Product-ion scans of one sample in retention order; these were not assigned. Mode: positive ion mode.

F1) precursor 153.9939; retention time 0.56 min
             mass RelativeIntensity
          72.9342                11
          78.9941                20
          79.0203                30
          90.9470                28
          97.0083               100
         102.0130                11
         108.9907                50
         109.0111                12
         111.0169                15
         115.0013                15
         115.0224                13
         116.8970                15
         117.9157                13
         118.0138                11
         122.9266                13
         122.9724                15
         123.0083                18
         134.9218                23
         139.0052                16
         141.0196                25
         142.9780                12
         143.9803                34

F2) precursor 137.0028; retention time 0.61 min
             mass RelativeIntensity
          71.0082                 2
          76.9839                 4
          77.9849                15
          80.0102                 4
          81.9118                 3
          86.0035                18
          86.9921                47
          88.9091                 3
          88.9373                 3
          90.9352                 3
          95.0091                68
          95.9985               100
          97.0076                 8
          97.9958                 2
          99.0063                10
         104.0139                30
         105.0090                 7
         107.0060                 3
         108.0116                 2
         109.9470                 4
         116.0072                13
         125.0103                10

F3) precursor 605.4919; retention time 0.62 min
             mass RelativeIntensity
         137.9223                 9
         150.9523                 6
         152.9477                56
         155.9338                20
         170.9575               100
         171.9583                 5
         173.9467                 9
         188.9695                15
         247.9347                 4
         250.9101                 5
         489.4894                 5
         536.4767                 7
         544.4799                 6
         545.4882                92
         545.9901                12
         546.4944                 8
         565.9658                 5
         566.4839                15
         566.9630                 5
         567.4843                 4
         575.4896                 9
         576.5011                 6

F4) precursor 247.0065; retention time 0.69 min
             mass RelativeIntensity
          90.9071                 6
          97.0069                 5
         109.9755                 4
         125.0028                16
         125.9742                 4
         127.9920                 4
         140.9973                24
         143.0135                43
         143.9601                 3
         143.9836                39
         144.9372                 3
         153.8952                12
         155.8941                 3
         159.0067               100
         160.0169                 3
         168.9174                20
         168.9910                25
         171.9037                26
         173.2125                 3
         186.9280                26
         187.0019                54
         189.9138                 9

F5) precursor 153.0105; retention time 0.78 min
             mass RelativeIntensity
          78.9952                39
          88.9493                 7
          90.9459                17
          90.9750                10
          97.0072               100
         101.0114                 7
         104.9552                 6
         104.9972                 8
         108.9902                27
         109.0126                18
         110.0195                40
         118.0172                10
         123.0087                53
         123.9615                 8
         124.0147                 6
         124.9881                 6
         132.0123                10
         138.9984                 9
         140.9802                18
         141.0148                30
         141.9884                10
         142.0201                 7

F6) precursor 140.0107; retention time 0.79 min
             mass RelativeIntensity
          78.9959                44
          80.9436                 6
          80.9944                29
          87.9545                 6
          88.9951                15
          97.0074               100
          98.9835                 4
          99.0038                79
         101.9980                21
         104.9616                18
         106.9974                14
         108.9669                 4
         109.9689                 7
         110.0131                16
         124.9697                22
         125.0061                 5
         125.9743                 7
         127.9518                15
         127.9756                11

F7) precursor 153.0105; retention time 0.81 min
             mass RelativeIntensity
          78.9915                 6
          80.9988                 8
          88.9911                 8
          97.0083               100
         101.0140                 8
         104.9590                 5
         104.9957                13
         106.9622                 6
         106.9768                 5
         108.9910                13
         109.0093                21
         110.0199                35
         115.0210                 5
         118.0125                12
         119.8781                 5
         122.9679                 6
         123.0099                17
         124.9863                 6
         132.0157                11
         140.9820                21
         141.0172                39
         141.9864                 6

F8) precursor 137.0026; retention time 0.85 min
             mass RelativeIntensity
          69.9842                 3
          71.0062                 3
          77.9881                26
          78.9928                 8
          80.0050                 3
          84.9573                 4
          86.0035                12
          86.9928                71
          87.9981                 3
          91.9744                 3
          95.0093               100
          95.9985                58
          97.0022                14
          99.0016                 5
         100.0013                 3
         104.0126                41
         105.0101                 5
         109.9889                 3
         116.0036                11
         117.9993                 3
         120.9772                 3
         125.0106                 6

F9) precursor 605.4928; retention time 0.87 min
             mass RelativeIntensity
         137.9198                 5
         152.9198                 5
         152.9476                56
         153.0008                 5
         153.9467                14
         155.9346                22
         170.9589               100
         173.9447                18
         188.9700                20
         245.9363                 7
         247.9335                17
         358.9244                 5
         453.9551                 6
         536.4772                11
         537.4730                 5
         545.4890                99
         545.9889                25
         546.4860                 8
         565.9647                11
         566.4854                20
         566.9861                 6
         575.4856                15

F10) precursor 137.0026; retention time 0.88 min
             mass RelativeIntensity
          72.9891                 3
          77.9857                20
          78.0120                 3
          78.9967                 3
          86.0036                24
          86.0340                 3
          86.9920                87
          87.9287                 7
          87.9919                 7
          88.8703                 5
          93.0659                 3
          95.0100               100
          95.9985                45
         100.9833                 3
         102.9704                 3
         104.0139                46
         105.0051                 8
         107.9891                 4
         108.0115                 5
         115.9289                 3
         116.0091                13
         134.9228                 4

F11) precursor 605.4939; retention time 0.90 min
             mass RelativeIntensity
         123.9923                 6
         137.9240                 9
         152.9484                58
         153.9531                 8
         155.9342                26
         168.9623                 7
         170.9585               100
         171.9555                 5
         172.9561                 7
         173.9438                 8
         188.9682                14
         229.9214                 6
         247.9346                14
         248.9182                 4
         250.9051                 6
         321.9346                11
         545.4905                81
         545.9763                14
         546.4978                 8
         565.9601                18
         566.4960                10
         575.4944                15

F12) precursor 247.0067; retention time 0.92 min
             mass RelativeIntensity
          90.9032                 9
          97.0066                 7
          99.0017                 6
         108.9129                 4
         109.9778                 3
         125.0008                18
         125.9742                 4
         127.9859                 3
         140.9971                18
         143.0127                44
         143.9838                24
         153.8941                15
         159.0081               100
         160.0104                 4
         168.9170                 9
         168.9923                21
         171.9046                20
         171.9810                 4
         173.0509                 3
         186.9277                37
         187.0020                63
         189.9149                 5

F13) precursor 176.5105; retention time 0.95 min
             mass RelativeIntensity
          76.9984                 8
          77.9868                 4
          79.0217                 1
          86.0028                27
          86.9927                14
          87.9971                 2
          95.0090               100
          96.0016                16
          97.0011                 3
         104.0142                60
         105.0126                 1
         107.0021                 5
         107.9918                 1
         108.9933                 1
         109.9878                 2
         116.0065                37
         117.0036                 3
         118.0014                 3
         125.0116                18
         126.0126                 2
         137.0034                 1
         146.0083                17

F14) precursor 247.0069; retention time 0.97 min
             mass RelativeIntensity
          90.9039                20
         108.9055                 5
         109.9791                 9
         125.0029                36
         125.9510                 4
         125.9738                12
         140.9970                22
         143.0130                57
         143.9845                33
         153.8944                25
         157.0148                 5
         159.0079               100
         168.9190                20
         168.9931                38
         171.9069                51
         177.0186                 6
         181.8511                 4
         183.0381                 3
         186.9287                45
         187.0014                83
         189.9173                 9
         204.9439                 5

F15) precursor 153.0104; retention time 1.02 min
             mass RelativeIntensity
          78.9959                83
          88.9931                25
          90.9462                17
          91.0005                10
          91.0402                 8
          97.0072               100
         101.0146                31
         104.9961                23
         108.9908                28
         110.0201                11
         118.0179                42
         120.0251                 9
         122.9692                16
         123.0120                14
         123.1374                 9
         124.0086                10
         137.0221                 9
         140.9795                43
         141.0160                43
         141.9889                 7
         142.9935                12
         143.9664                 8

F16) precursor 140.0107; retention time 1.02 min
             mass RelativeIntensity
          78.9589                19
          78.9953                37
          80.9919                10
          88.9850                15
          92.9799                10
          97.0080                93
          98.9576                 8
          99.0025               100
         101.9980                33
         106.9485                12
         107.9632                 7
         117.0154                16
         121.9444                12
         122.9530                 8
         122.9898                12
         124.9647                57
         124.9875                10
         125.9723                24
         126.9688                 9
         133.0014                11

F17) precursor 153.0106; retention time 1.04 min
             mass RelativeIntensity
          74.9288                16
          78.9967                85
          90.9470                22
          90.9779                13
          92.0094                14
          97.0062               100
          97.0357                 8
         101.0128                27
         104.9959                24
         105.9168                 6
         108.9923                 7
         109.0086                24
         110.0170                29
         111.0045                10
         117.9736                 8
         118.0173                34
         123.0082                38
         138.9993                13
         140.9831                55
         141.0157                18
         141.9861                17
         150.9618                 8

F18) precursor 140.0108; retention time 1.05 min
             mass RelativeIntensity
          76.9627                17
          78.9964                89
          79.0205                20
          88.9930                47
          97.0077                71
          99.0029               100
         109.9616                14
         120.9728                15
         124.9653                14

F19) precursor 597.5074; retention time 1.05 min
             mass RelativeIntensity
         152.0355                 6
         154.9906                15
         245.9348                14
         250.9122                12
         432.4823                 8
         451.4885                 6
         458.9579                 6
         462.0251                 6
         480.4946                 8
         498.4926                13
         507.4971                13
         519.4984                17
         520.9795                 6
         525.9316                 6
         528.4956               100
         528.9948                27
         537.4985                10
         540.0046                12
         545.4890                 8
         545.9724                16
         565.9583                 8
         566.9917                 7

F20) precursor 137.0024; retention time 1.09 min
             mass RelativeIntensity
          72.9763                 6
          76.9969                 6
          77.9868                16
          78.0121                 6
          78.9909                 7
          79.0202                 4
          85.9402                 7
          86.0036                19
          86.9637                 4
          86.9922                80
          87.9904                 3
          89.9872                 5
          95.0090               100
          95.9984                89
          96.9974                13
          99.0084                 5
         100.9932                15
         101.9994                 4
         104.0132                66
         116.0073                 8
         116.9771                 3
         125.0108                11

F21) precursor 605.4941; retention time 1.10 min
             mass RelativeIntensity
         137.9229                12
         152.9481                50
         153.9431                 7
         154.9415                 6
         155.9331                15
         170.9588                97
         172.9581                 7
         173.9452                10
         188.9697                11
         247.9336                12
         250.9168                 8
         256.9670                 7
         321.9261                 6
         453.9563                 9
         536.4817                10
         545.4860               100
         545.9892                25
         546.4932                14
         565.9677                 7
         566.4816                13
         575.4901                13
         575.9922                 7

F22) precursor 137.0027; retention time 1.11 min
             mass RelativeIntensity
          74.9757                 3
          76.9966                12
          77.9875                30
          86.0026                43
          86.9924                71
          87.9325                 4
          87.9921                 7
          91.8807                 4
          92.9926                 3
          95.0093               100
          95.9982                55
          96.9972                 5
         102.9529                 2
         104.0142                33
         107.0010                 3
         108.0112                 5
         113.0195                 3
         116.0077                11
         120.1230                 4
         125.0116                 3
         126.0000                 4
         134.9804                 3

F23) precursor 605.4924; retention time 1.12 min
             mass RelativeIntensity
         137.9265                10
         152.9471                38
         155.9341                28
         168.9612                 4
         170.9590               100
         171.9621                 9
         173.9445                 8
         188.9671                11
         247.9310                11
         321.9297                 6
         489.4827                11
         527.4803                 4
         536.4860                15
         545.4886                88
         545.9898                13
         546.4824                 6
         547.5065                 4
         565.9697                12
         566.4850                 5
         574.4793                 6
         575.4996                12
         575.9923                 5

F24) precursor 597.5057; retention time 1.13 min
             mass RelativeIntensity
          95.0056                 8
         136.9741                14
         152.9451                 8
         154.9888                21
         162.9708                 6
         288.1114                 6
         298.9398                 7
         368.9847                 7
         386.6544                 8
         395.9846                 6
         442.4895                14
         498.5072                 7
         498.9809                 6
         519.4877                22
         528.4981               100
         528.9972                14
         529.4796                 6
         536.5083                 6
         537.5071                13
         538.8735                 6
         565.9552                11
         566.9445                16

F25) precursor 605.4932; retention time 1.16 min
             mass RelativeIntensity
         137.9249                 9
         152.9485                62
         155.9364                20
         168.9591                 7
         170.9583               100
         173.9410                16
         175.9877                 5
         188.9719                16
         250.9098                10
         319.9365                 7
         342.9240                 6
         489.4816                 6
         527.4827                 6
         536.4778                 6
         536.9862                 6
         543.9617                 6
         545.4893                95
         545.9857                24
         565.9765                11
         566.4874                 7
         575.4932                22
         575.9980                 7

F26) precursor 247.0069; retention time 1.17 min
             mass RelativeIntensity
          78.9984                 3
          86.0572                 4
          90.8993                 8
          92.9016                 4
          99.0056                11
         108.9107                 5
         109.9777                 5
         110.9142                 5
         125.0021                35
         127.9878                 4
         140.9974                14
         142.9764                 3
         143.0127                55
         143.9836                41
         153.8927                29
         159.0074               100
         168.9196                36
         168.9907                27
         171.9054                31
         186.9282                45
         187.0014                69
         189.9115                 7

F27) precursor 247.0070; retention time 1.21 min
             mass RelativeIntensity
          90.9022                13
          92.9505                 3
         109.9774                 5
         124.9691                 3
         125.0042                17
         126.9259                 3
         140.9983                20
         143.0120                60
         143.9822                24
         153.8950                20
         159.0074               100
         159.9970                 5
         166.9993                 4
         168.9171                13
         168.9926                19
         171.9057                28
         186.9285                34
         187.0029                69
         187.9347                 4
         189.9162                 3
         204.9386                 6
         247.0110                 3

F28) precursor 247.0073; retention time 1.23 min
             mass RelativeIntensity
          90.9037                10
          92.8990                 4
          95.0752                 4
         108.9144                 6
         125.0013                41
         125.9692                 7
         127.9875                 7
         140.9958                14
         143.0132                55
         143.9847                31
         152.9705                 4
         153.8952                14
         158.9596                 4
         159.0076               100
         166.9954                 4
         168.9186                20
         168.9935                42
         171.9044                41
         186.9288                54
         187.0023                74
         189.9162                22
         204.9399                11

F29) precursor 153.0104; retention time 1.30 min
             mass RelativeIntensity
          72.9375                 5
          78.9967                49
          88.9904                18
          90.9482                14
          90.9806                10
          97.0076               100
         100.9427                 5
         101.0150                30
         104.9948                12
         108.9582                 3
         109.0113                 7
         110.0192                11
         116.9809                 4
         118.0190                11
         126.9215                 5
         127.0022                 7
         134.9565                 5
         138.9999                11
         140.9803                21
         141.0184                16
         149.9440                 6
         150.9638                 6

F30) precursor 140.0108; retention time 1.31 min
             mass RelativeIntensity
          78.9944                15
          80.9818                23
          92.9749                12
          93.9805                15
          97.0075               100
          99.0047                15
          99.9807                17
         106.9520                10
         110.0092                25
         117.0101                10
         118.9291                15
         119.0129                18
         124.9636                25
         125.0014                11
         137.9352                15

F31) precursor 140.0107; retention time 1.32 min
             mass RelativeIntensity
          78.9970                33
          80.9882                 8
          87.9560                10
          88.9497                 8
          88.9947                16
          97.0089               100
          97.0866                 6
          99.0031                52
         101.9953                27
         110.0100                12
         115.9618                 5
         116.9655                 8
         117.0199                11
         118.9955                11
         122.9687                11
         124.9641                19
         125.0023                21

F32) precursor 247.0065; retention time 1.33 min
             mass RelativeIntensity
          80.9778                 3
          90.9028                18
          97.0062                 8
         108.9095                 3
         125.0005                13
         125.9726                 4
         126.9220                 5
         127.9898                 4
         140.9958                16
         141.0465                 4
         143.0136                41
         143.9840                32
         153.8964                15
         159.0077               100
         161.0152                 3
         168.9177                13
         168.9917                24
         171.9049                29
         171.9828                 4
         186.9275                21
         187.0019                56
         189.9175                10

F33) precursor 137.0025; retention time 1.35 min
             mass RelativeIntensity
          77.0026                 6
          77.9861                30
          81.9570                 7
          85.9214                 4
          86.0024                43
          86.9580                 4
          86.9932                82
          88.9914                 5
          93.0410                 5
          94.9796                 5
          95.0089               100
          95.9994                93
          96.9946                10
         104.0159                76
         105.0058                 5
         108.9579                 4
         116.0058                32
         118.9416                 4
         118.9923                 4
         120.0048                 5
         120.9625                 4
         125.0107                 8

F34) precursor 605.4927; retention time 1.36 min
             mass RelativeIntensity
         137.9246                20
         152.9488                58
         153.9492                 6
         155.9380                21
         168.9624                 6
         170.9586               100
         171.9496                 6
         173.9443                12
         175.9878                 6
         188.9680                18
         234.9879                 5
         243.9461                 5
         246.9052                 5
         250.9221                 6
         527.4791                 5
         536.4886                 5
         545.4531                13
         545.4894                77
         545.9918                21
         546.4924                13
         565.9594                16
         575.4975                13

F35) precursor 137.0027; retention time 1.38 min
             mass RelativeIntensity
          74.0108                10
          74.9737                 4
          76.9989                 6
          77.9861                 8
          79.0021                20
          86.0025                17
          86.9922                74
          87.9262                 6
          87.9888                 7
          94.8769                 3
          94.9871                 6
          95.0089               100
          95.0393                 7
          95.9977                61
          96.8628                 3
          97.0032                12
          99.0070                 7
         100.9444                 5
         102.9539                 7
         104.0136                25
         116.0086                13

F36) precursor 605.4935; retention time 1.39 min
             mass RelativeIntensity
          95.0099                 6
         137.9249                 5
         152.9474                19
         155.9356                15
         168.9621                 6
         170.9592               100
         171.9575                 6
         188.9676                22
         247.9323                 7
         250.9154                 6
         299.9224                 5
         319.9354                 5
         321.9302                 5
         527.4813                11
         536.4896                15
         545.4892                60
         545.6381                 5
         545.9894                23
         546.4907                11
         565.9673                12
         575.4872                13
         575.9855                11

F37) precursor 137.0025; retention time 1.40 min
             mass RelativeIntensity
          76.9992                14
          77.9880                 4
          78.9832                 5
          79.0209                 3
          86.0017                15
          86.9193                 5
          86.9923                50
          90.0010                 4
          95.0085                86
          95.9405                 3
          95.9988               100
          96.9962                 5
          99.8929                 8
         103.9874                12
         104.0152                63
         105.0137                 6
         107.9472                 3
         108.9588                 4
         109.9252                 3
         117.0027                 6
         120.9621                 3
         134.9759                 3

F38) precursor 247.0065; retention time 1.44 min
             mass RelativeIntensity
          79.0190                 3
          93.0688                 3
          99.0020                 4
         108.9155                11
         109.9787                 3
         118.9096                 4
         125.0039                25
         125.9748                 7
         140.9951                20
         143.0136                40
         143.9833                31
         145.1065                 3
         153.8948                11
         159.0065               100
         168.9200                11
         168.9931                29
         171.9058                27
         171.9741                 3
         186.9287                48
         187.0036                68
         189.0009                 3
         204.9411                 9

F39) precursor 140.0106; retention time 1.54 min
             mass RelativeIntensity
          78.9516                 9
          78.9936                38
          79.0185                26
          97.0088               100
          99.0045                71
         107.9614                11
         122.9681                10
         123.9763                 8
         124.9665                35
         124.9876                12
         125.0065                20

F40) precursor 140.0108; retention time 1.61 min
             mass RelativeIntensity
          78.9986                12
          80.9833                13
          89.9867                20
          92.9744                21
          97.0072               100
          99.0038                49
         108.9684                 8
         109.9591                 7
         109.9790                 9
         110.0079                43
         110.9491                 9
         116.9676                12
         124.9644                14
         124.9997                 6
         126.9760                 6

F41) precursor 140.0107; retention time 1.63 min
             mass RelativeIntensity
          76.9637                 7
          78.9939                36
          79.0168                 3
          80.9917                16
          90.9865                 5
          95.0061                 6
          97.0073               100
          99.0025                37
         104.9771                 4
         107.9461                 9
         109.9480                 9
         110.0089                 6
         110.0772                 6
         115.0163                11
         117.0144                12
         118.9934                 3
         122.8834                 4
         122.9698                 3
         123.9920                 3
         124.9674                14
         125.9779                 5

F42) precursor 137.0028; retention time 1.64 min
             mass RelativeIntensity
          76.9952                10
          77.9870                33
          85.9581                 4
          86.0012                38
          86.9919                72
          87.0299                 5
          90.9475                 7
          93.0330                 5
          94.0392                 4
          95.0084               100
          95.0611                 4
          95.9990                80
          96.9981                18
         102.9519                 9
         104.0145                51
         105.0061                 3
         112.9427                 3
         116.0033                 4
         118.9520                 6
         121.9846                 4
         122.0336                 4
         125.0118                 5

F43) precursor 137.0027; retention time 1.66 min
             mass RelativeIntensity
          77.9820                 7
          78.9981                 7
          86.0035                26
          86.9929                73
          87.9257                 5
          94.0423                 4
          95.0090               100
          95.0525                 4
          95.0919                 4
          95.9983                70
          96.9964                10
         103.9951                 6
         104.0143                36
         107.0004                 4
         108.0087                 5
         108.1115                 2
         109.8612                 3
         111.1364                 3
         116.0062                35
         116.0774                 3
         122.0388                 3
         125.0128                22

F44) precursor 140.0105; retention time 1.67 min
             mass RelativeIntensity
          78.9941                25
          80.9903                 9
          90.9863                 5
          97.0061               100
          98.9698                 5
          99.0038                46
         101.0059                11
         101.9910                 8
         106.9549                15
         106.9999                 6
         109.0005                 5
         110.0075                17
         115.0160                12
         117.0193                 8
         118.9992                 6
         120.9907                 5
         124.9635                11
         124.9836                 6
         124.9985                 8
         125.9745                26
         127.9517                 5
         128.9479                 7

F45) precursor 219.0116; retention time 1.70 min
             mass RelativeIntensity
          78.9954                 7
          97.0052                 6
          98.9720                 3
          99.0039                 4
         117.0145                 2
         120.9828                 2
         122.9840                 5
         125.9754                10
         132.9906                 3
         134.9550                 3
         140.9987                15
         143.9304                 3
         143.9836                45
         149.0051                 4
         152.9685                 4
         157.0117                 4
         159.0071               100
         161.0004                 4
         176.9821                 2
         205.9770                 3
         211.9655                 2
         219.0094                14

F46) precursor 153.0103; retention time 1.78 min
             mass RelativeIntensity
          78.9967                84
          88.9621                17
          88.9926                15
          90.9793                37
          97.0078               100
         100.9856                13
         101.0136                64
         104.9942                60
         106.9741                20
         108.9873                29
         109.0117                32
         110.0212                38
         115.0168                33
         118.0191                40
         123.0044                14
         139.0014                21
         140.9815                53
         141.0158                45
         141.9868                22
         142.9947                28
         143.9730                12
         150.0464                14

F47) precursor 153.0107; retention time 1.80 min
             mass RelativeIntensity
          77.0194                 9
          78.9954                31
          88.9880                 6
          90.9793                23
          97.0074               100
         100.9462                 5
         101.0142                24
         104.9589                 6
         104.9934                13
         106.9747                 7
         108.9886                18
         110.0124                12
         114.0021                12
         115.0185                13
         118.0171                24
         122.9667                 9
         123.0084                52
         125.9520                 6
         132.0169                15
         135.9403                 5
         140.9802                29
         141.0179                28

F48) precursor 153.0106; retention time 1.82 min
             mass RelativeIntensity
          72.9366                10
          78.9961                21
          90.9485                 8
          90.9807                10
          97.0082               100
         101.0129                23
         104.9935                 5
         108.9895                 8
         109.0107                 6
         110.0182                 7
         116.9675                 4
         118.0167                 7
         122.9682                16
         123.0075                18
         126.9968                 7
         132.0128                 5
         138.9567                 6
         139.0033                15
         140.0020                 7
         140.9811                31
         141.0145                11
         141.9867                18

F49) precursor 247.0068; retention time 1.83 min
             mass RelativeIntensity
          90.9007                 6
         108.9169                 7
         109.9798                 3
         125.0019                27
         125.9737                 7
         140.9965                20
         143.0107                39
         143.9835                29
         144.9847                 3
         153.8946                17
         157.0067                 3
         158.9768                 2
         159.0077               100
         160.0122                 2
         168.9178                 6
         168.9924                33
         171.9051                18
         171.9840                 4
         186.9282                17
         187.0025                57
         189.9200                 3
         204.9422                 3

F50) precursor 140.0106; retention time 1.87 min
             mass RelativeIntensity
          78.9807                 6
          78.9959                22
          79.0225                 4
          80.9914                22
          88.9916                 6
          95.9645                 4
          97.0080               100
          98.9622                 5
          99.0015                40
         100.9940                 7
         101.9948                 8
         110.0080                 8
         112.1259                 7
         117.0158                11
         118.9955                 7
         120.9532                 5
         122.9909                 7
         124.9638                15
         125.0063                 7
         134.9774                 5
         135.9584                 7
         140.0108                 6

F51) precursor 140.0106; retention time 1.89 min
             mass RelativeIntensity
          78.9956                49
          79.0236                 9
          80.9907                37
          88.9891                 8
          95.9971                14
          97.0077               100
          99.0050                70
         101.9940                10
         106.9660                 6
         108.9886                 7
         109.9816                 6
         110.0096                10
         116.0092                16
         117.0164                23
         122.9533                13
         124.9651                14
         125.9522                10
         125.9729                11
         127.9556                 9

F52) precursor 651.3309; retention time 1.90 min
             mass RelativeIntensity
         125.0833                 2
         126.0932                 3
         148.0409                 3
         153.0105                 2
         162.0687                11
         163.0398                 1
         165.0933                 1
         191.0719                 2
         193.0863                18
         194.0877                 2
         237.1136                 3
         253.1120                 2
         254.1211                 2
         268.1311                 5
         271.1193                 4
         286.1443                14
         287.1466                 2
         318.1706               100
         319.1720                16
         334.1641                 7
         335.1617                 1
         350.1579                 5

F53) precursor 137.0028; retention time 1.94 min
             mass RelativeIntensity
          70.9729                 4
          76.9969                16
          77.9542                 4
          77.9875                27
          86.0023                16
          86.9919                87
          87.9988                 9
          89.9775                 4
          95.0078                78
          95.1148                 4
          95.9980               100
          97.0022                 6
          99.0063                10
         104.0155                32
         106.9965                 4
         107.9872                 4
         108.0059                 4
         112.9515                 5
         116.0036                26
         118.9488                 4
         118.9927                 7
         125.0109                 4

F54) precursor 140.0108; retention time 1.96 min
             mass RelativeIntensity
          78.9958                10
          80.9915                10
          88.0017                14
          88.9927                10
          97.0069               100
          97.9973                16
          99.0035                59
         105.9909                 9
         106.0119                12
         106.9589                11
         110.0092                20
         110.9887                 9
         111.0083                10
         117.0149                24
         122.9416                 8
         122.9657                10
         124.9661                31
         125.0036                11
         126.9741                11
         127.9767                12
         137.9444                11
         140.0087                 7

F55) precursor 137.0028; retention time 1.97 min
             mass RelativeIntensity
          73.9776                 4
          74.0055                 4
          76.9962                14
          77.8933                 5
          77.9869                43
          79.0181                 6
          86.0022                40
          86.9143                 4
          86.9922               100
          88.9986                 5
          94.0397                 2
          94.9804                 3
          95.0086                97
          95.9997                59
          97.0025                 7
         100.9515                 2
         102.9467                 8
         104.0138                59
         105.0135                 5
         108.0106                 4
         116.0069                 6
         125.0090                 9

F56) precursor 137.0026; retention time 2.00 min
             mass RelativeIntensity
          72.0103                 4
          76.9975                 6
          77.9880                12
          86.0017                32
          86.9925                81
          87.0209                 3
          89.9213                 3
          90.9469                 5
          95.0092               100
          95.9714                 8
          95.9973                41
          97.0039                 3
          99.0038                 6
         100.9834                 4
         104.0154                33
         106.9984                 3
         107.9837                 3
         116.0067                26
         118.9502                 4
         119.9096                 3
         125.0111                24
         129.0075                 3

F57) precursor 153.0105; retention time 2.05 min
             mass RelativeIntensity
          72.9292                 9
          78.9970                21
          88.9981                 6
          90.9470                 6
          90.9795                16
          97.0083               100
         101.0137                23
         104.9924                 6
         105.9669                 5
         106.9729                 6
         108.9885                 8
         109.0132                12
         110.0199                22
         118.0171                21
         122.9695                13
         123.0104                17
         132.0128                 4
         135.9291                 5
         139.0049                 7
         140.9811                38
         141.0180                17
         141.9858                14

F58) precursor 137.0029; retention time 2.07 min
             mass RelativeIntensity
          76.9889                 4
          77.9876                26
          86.0027                41
          86.9616                 5
          86.9912                52
          87.9251                 3
          87.9919                 5
          89.0020                 6
          95.0093               100
          95.0496                 5
          96.0003                82
          96.9956                19
          98.9802                 5
          99.9897                 6
         104.0143                51
         104.9439                 2
         106.9803                 2
         107.9915                 3
         108.0115                 4
         116.0075                34
         118.9427                 4

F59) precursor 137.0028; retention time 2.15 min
             mass RelativeIntensity
          74.9867                 4
          76.9896                 7
          77.9864                23
          85.9827                 4
          86.0021                20
          86.9401                 4
          86.9921                79
          87.9282                 8
          87.9935                 7
          90.0020                 4
          95.0088                52
          95.1140                 3
          95.9994               100
          97.0012                 4
         101.9998                 4
         104.0137                35
         105.0047                 9
         107.9906                 3
         109.9862                 3
         116.0070                13
         123.8994                 3
         125.0095                11

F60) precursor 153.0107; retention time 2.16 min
             mass RelativeIntensity
          78.9965                29
          79.0203                10
          88.9916                14
          90.9795                 5
          97.0077               100
         100.0039                 4
         101.0149                20
         104.9601                 7
         104.9964                17
         108.9917                 4
         109.0124                 5
         110.0173                 9
         115.0192                 5
         118.0170                 6
         122.9679                 7
         123.0079                 9
         138.9483                 3
         138.9996                 7
         140.9796                14
         141.0155                17
         141.9887                10
         142.9945                 5

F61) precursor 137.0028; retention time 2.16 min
             mass RelativeIntensity
          74.9201                 5
          76.9966                10
          77.9861                16
          78.0122                 7
          78.9875                 5
          82.9979                 3
          86.0022                37
          86.9922               100
          87.9313                 3
          87.9968                 6
          89.0126                 4
          90.0022                 4
          91.9468                 5
          95.0094                98
          95.9980                83
          97.0024                10
         102.9494                 5
         104.0148                55
         105.0101                 6
         116.0040                11
         117.0031                 4
         125.0119                 4

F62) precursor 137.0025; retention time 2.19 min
             mass RelativeIntensity
          74.0111                 3
          77.9862                27
          78.0110                 4
          80.0123                 3
          81.9929                 3
          85.9785                 3
          86.0033                28
          86.0657                 3
          86.9928                65
          87.9988                 4
          95.0089               100
          95.9991                72
          97.0022                 5
          99.0059                 4
         100.9825                 2
         101.9961                 2
         102.9563                 4
         104.0152                22
         104.9995                 3
         115.9865                 3
         116.0065                13
         125.0154                 5

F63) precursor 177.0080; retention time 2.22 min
             mass RelativeIntensity
          76.9964                 6
          77.9866                 4
          78.9914                 3
          86.0018                28
          86.9967                13
          87.9967                 5
          88.9966                 3
          95.0091               100
          96.0050                19
          97.0054                 7
         104.0144                42
         105.0144                13
         106.0127                 3
         107.0010                 3
         107.9972                 4
         108.9954                 5
         116.0068                22
         117.0044                 9
         118.0009                12
         125.0127                 7
         147.0064                 8
         174.9851                 4

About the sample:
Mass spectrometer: Maxis II HD Bruker q-TOF
This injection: run type: standard
Data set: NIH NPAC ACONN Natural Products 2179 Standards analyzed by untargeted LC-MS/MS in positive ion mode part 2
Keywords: Standards, Natural Products, NIH, Spectral libraries, Pure compounds
Repository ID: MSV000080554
